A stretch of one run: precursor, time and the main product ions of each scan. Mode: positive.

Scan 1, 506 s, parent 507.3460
176.9926 247
195.0030 999
269.0392 119
313.2743 363
353.2694 139
371.1628 378
383.1152 81
384.1153 80
385.1126 146
415.2180 247
424.1433 553
425.1519 489
426.1395 915
427.1431 212
428.1374 143
442.1528 108
489.2506 127
489.2697 113

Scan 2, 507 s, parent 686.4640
184.0737 999
185.0761 54

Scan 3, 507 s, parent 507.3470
133.0853 85
176.9911 293
195.0033 999
269.0420 99
313.2737 483
353.2664 96
371.1601 196
383.1099 84
385.1150 167
415.2210 364
424.1449 499
425.1453 396
426.1401 921
427.1416 114
428.1414 150
442.1592 87
489.2596 253
490.2538 90

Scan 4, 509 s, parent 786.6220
184.0736 999
185.0769 78

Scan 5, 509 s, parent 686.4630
184.0733 999
185.0777 88

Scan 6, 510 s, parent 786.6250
184.0740 999
185.0764 46

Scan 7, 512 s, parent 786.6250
184.0739 999
185.0780 58

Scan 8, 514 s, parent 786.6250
184.0739 999
185.0774 57

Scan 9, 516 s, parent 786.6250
184.0739 999
185.0750 59

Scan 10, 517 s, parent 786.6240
184.0742 999
185.0770 62

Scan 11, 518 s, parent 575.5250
71.0870 149
81.0693 385
83.0863 607
95.0859 735
97.1022 385
109.0957 142
111.1145 472
125.1338 212
133.0910 173
135.1156 231
149.1305 204
239.2368 184
247.2408 212
263.2399 194
265.2516 999
266.2556 163
313.2769 148
496.0839 174

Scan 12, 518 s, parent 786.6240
184.0740 999
185.0779 62
625.4484 32

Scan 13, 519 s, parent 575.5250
69.0698 268
71.0871 115
81.0688 154
83.0854 418
95.0859 388
97.1031 680
109.1037 273
111.1164 417
121.1015 273
125.1344 157
133.0871 163
135.1169 128
149.1335 170
239.2402 122
247.2408 202
247.2637 114
263.2329 244
265.2517 999

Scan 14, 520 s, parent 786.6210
184.0739 999
185.0763 54
607.4341 43
625.4472 71

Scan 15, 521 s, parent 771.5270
184.0741 232
195.0027 66
591.4437 42
609.4516 999
610.4535 474
611.4630 110
735.4839 30
753.4919 37
754.5348 81
756.5476 31

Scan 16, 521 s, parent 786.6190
184.0743 999
185.0773 73
607.4325 45
625.4483 97

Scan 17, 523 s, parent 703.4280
184.0730 999
425.1764 337
425.2063 388
425.2285 179
519.2978 203

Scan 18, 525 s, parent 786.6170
184.0741 999
185.0766 50
607.4382 42
625.4468 50

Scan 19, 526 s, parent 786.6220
184.0741 999
185.0777 67
625.4501 47

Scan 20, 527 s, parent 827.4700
184.0739 149
425.2154 999
426.2184 227
427.2217 38
794.5361 37
812.5460 51

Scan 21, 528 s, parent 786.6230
184.0738 999
185.0771 48

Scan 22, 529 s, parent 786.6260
184.0742 999
185.0772 55

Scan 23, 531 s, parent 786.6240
184.0739 999
185.0761 64

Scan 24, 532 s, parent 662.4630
184.0740 999
185.0774 58

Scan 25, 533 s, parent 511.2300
89.0587 40
155.0085 96
265.2505 70
339.2892 999
339.3297 32
340.2923 272
351.1366 30
371.1627 81
469.3377 36
471.2430 31
475.2803 140
476.2899 33
481.3293 43

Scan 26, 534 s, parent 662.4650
184.0738 999
185.0770 55

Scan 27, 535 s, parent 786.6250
184.0737 999
185.0770 56

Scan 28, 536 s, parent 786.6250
184.0737 999
185.0760 48

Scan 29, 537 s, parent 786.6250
184.0738 999
185.0768 59
607.4328 40

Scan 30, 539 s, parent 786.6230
184.0737 999
185.0772 65
607.4351 68
608.4375 47

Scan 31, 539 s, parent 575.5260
69.0699 401
83.0878 460
95.0889 208
97.1003 999
109.1018 192
111.1188 422
121.1014 260
123.1177 178
125.1318 204
135.1149 242
151.1483 239
165.1624 176
239.2380 313
247.2416 168
265.2533 793
266.2527 195
267.2588 141
533.4529 120

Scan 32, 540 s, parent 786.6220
184.0737 999
185.0761 53
607.4389 53

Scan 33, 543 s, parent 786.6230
184.0739 999
185.0766 68

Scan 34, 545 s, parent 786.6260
184.0736 999
185.0758 53

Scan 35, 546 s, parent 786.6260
184.0737 999
185.0757 53

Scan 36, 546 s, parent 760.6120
184.0737 999
185.0768 57

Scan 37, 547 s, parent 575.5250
57.0679 102
69.0697 140
81.0697 155
83.0857 338
85.1034 203
89.0599 158
95.0860 331
97.1028 653
107.0859 106
109.1004 290
111.1170 347
121.1043 182
125.1305 99
149.1298 160
177.1106 111
239.2325 211
265.2530 999
266.2551 149

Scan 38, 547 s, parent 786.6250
184.0739 999
185.0770 58

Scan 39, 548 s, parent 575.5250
69.0690 239
71.0866 266
81.0703 360
83.0851 547
95.0854 386
97.1026 515
109.1019 292
111.1167 491
112.1235 119
125.1351 116
137.1315 119
149.1351 172
163.1491 123
239.2340 303
247.2439 126
248.2438 127
265.2505 999

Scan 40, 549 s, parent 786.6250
184.0739 999
185.0764 68

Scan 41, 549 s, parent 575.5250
67.0567 178
69.0700 212
71.0792 154
81.0689 188
83.0868 612
85.1033 256
95.0860 490
97.1017 679
107.0850 144
109.1042 214
111.1183 356
123.1192 174
135.1175 475
239.2352 285
247.2422 268
265.2537 999
266.2527 224
415.3219 322

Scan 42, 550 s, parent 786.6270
184.0738 999
185.0764 57

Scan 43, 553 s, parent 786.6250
184.0740 999
185.0764 61
768.5177 48
769.5198 31
770.5300 33

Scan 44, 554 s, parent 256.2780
60.0442 269
71.0831 352
88.0760 999
89.0803 242
102.0908 484
105.0668 259
107.0873 228
109.0681 231
123.1161 222
130.1254 411
136.9324 224
149.1289 383
155.1534 214
175.1484 228
185.1294 339
214.1163 352
214.2225 345
240.2607 504

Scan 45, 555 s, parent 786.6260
184.0742 999
185.0773 73

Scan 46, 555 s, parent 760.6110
184.0738 999
185.0770 72

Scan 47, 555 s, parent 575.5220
69.0703 192
71.0862 231
81.0685 254
83.0853 608
85.1015 164
95.0864 274
97.1010 560
109.1022 308
110.1073 146
111.1182 541
121.1019 221
125.1329 237
135.1169 292
149.1327 196
239.2382 159
247.2410 183
265.2531 999
533.4615 170

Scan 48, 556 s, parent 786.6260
184.0739 999
185.0769 59

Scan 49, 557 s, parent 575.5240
69.0697 238
71.0869 146
81.0714 138
83.0861 303
95.0864 236
97.1036 495
109.1025 336
111.1182 554
123.1175 158
135.1185 210
137.1337 271
149.1316 295
151.1474 150
239.2383 153
247.2398 259
265.2514 999
266.2590 211
533.4549 144

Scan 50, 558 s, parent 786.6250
184.0737 999
185.0759 62

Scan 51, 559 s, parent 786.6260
184.0738 999
185.0762 64

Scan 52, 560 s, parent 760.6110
184.0739 999
185.0766 65

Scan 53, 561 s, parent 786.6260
184.0741 999
185.0767 61

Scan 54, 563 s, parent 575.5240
69.0687 237
81.0713 266
83.0857 515
85.1017 190
95.0901 195
97.1026 590
109.1010 436
111.1182 508
121.1033 239
123.1168 170
135.1155 181
149.1332 214
247.2412 293
265.2521 999
266.2546 189
533.4545 226

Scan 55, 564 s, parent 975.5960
974.5217 5
974.5566 13
975.4678 7
975.5646 999
975.6630 19

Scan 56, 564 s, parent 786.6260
184.0739 999
185.0768 65

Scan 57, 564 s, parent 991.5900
740.3539 71
824.4451 81
864.4825 158
865.4544 555
866.4596 222
867.4668 76
903.5055 101
904.5112 329
905.4832 500
905.5192 227
906.4897 337
907.5003 79
945.5139 999
946.5196 568
947.5184 156
973.5496 578
974.5491 409
975.5540 103

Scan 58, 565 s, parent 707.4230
706.5111 9
707.3192 8
707.3967 999
707.4788 39

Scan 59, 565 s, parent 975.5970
974.5535 24
975.4710 9
975.5642 999
975.6536 18

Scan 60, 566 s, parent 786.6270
184.0738 999
185.0766 55

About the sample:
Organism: Camellia sinensis
Material: green tea
Study: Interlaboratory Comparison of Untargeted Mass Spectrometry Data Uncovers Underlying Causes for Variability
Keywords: natural products, green tea, comparison
Accession: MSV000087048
